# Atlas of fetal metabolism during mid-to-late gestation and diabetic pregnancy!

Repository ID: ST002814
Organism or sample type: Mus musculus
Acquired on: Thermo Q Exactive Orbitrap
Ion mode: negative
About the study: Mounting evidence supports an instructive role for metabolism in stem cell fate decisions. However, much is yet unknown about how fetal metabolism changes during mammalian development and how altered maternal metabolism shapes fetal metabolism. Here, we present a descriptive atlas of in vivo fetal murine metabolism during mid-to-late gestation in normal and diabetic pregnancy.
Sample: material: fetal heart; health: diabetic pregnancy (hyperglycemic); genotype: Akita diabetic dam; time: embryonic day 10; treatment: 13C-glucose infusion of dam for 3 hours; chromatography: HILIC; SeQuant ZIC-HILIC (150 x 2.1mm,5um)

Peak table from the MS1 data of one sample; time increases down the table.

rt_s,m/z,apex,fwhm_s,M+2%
1068,182.9350,9.1e4,71,-
1068,852.7129,3.9e4,13,-
1068,160.9634,3.2e4,143,-
1071,82.9730,2.3e5,10,-
1071,182.9372,8.3e4,17,-
1074,101.0107,2.6e5,13,-
1074,200.9560,1.8e5,23,-
1074,134.9840,1.0e5,27,-
1074,102.0367,7.2e4,647,-
1074,332.8999,6.6e4,10,-
1078,224.9145,1.4e5,16,-
1078,312.0101,9.2e4,16,-
1078,168.0806,6.4e4,644,-
1081,122.9610,5.0e5,16,-
1081,188.9460,4.8e5,19,-
1081,294.9542,3.9e5,25,-
1081,166.9769,2.5e5,38,-
1081,184.9925,1.9e5,25,-
1081,188.9191,1.4e5,37,-
1081,158.9872,1.1e5,13,-
1084,122.9722,2.5e5,53,-
1084,168.9716,2.1e5,47,-
1084,228.9136,2.0e5,47,-
1084,140.9321,1.7e5,56,-
1087,468.8535,2.5e5,34,-
1087,183.0238,2.3e5,43,-
1087,163.9927,2.0e5,43,-
1087,171.9551,1.7e5,30,-
1087,246.8972,1.6e5,40,-
1087,286.8895,1.3e5,47,-
1090,334.9165,4.7e5,37,-
1090,376.9049,4.6e5,34,-
1090,228.8394,4.6e5,47,-
1090,150.9610,4.2e5,43,-
1090,172.9624,3.7e5,43,-
1090,228.8840,3.7e5,30,-
1090,188.9029,3.6e5,30,-
1090,454.3502,3.5e5,30,-
1090,321.9137,3.2e5,37,-
1090,131.9664,2.9e5,50,-
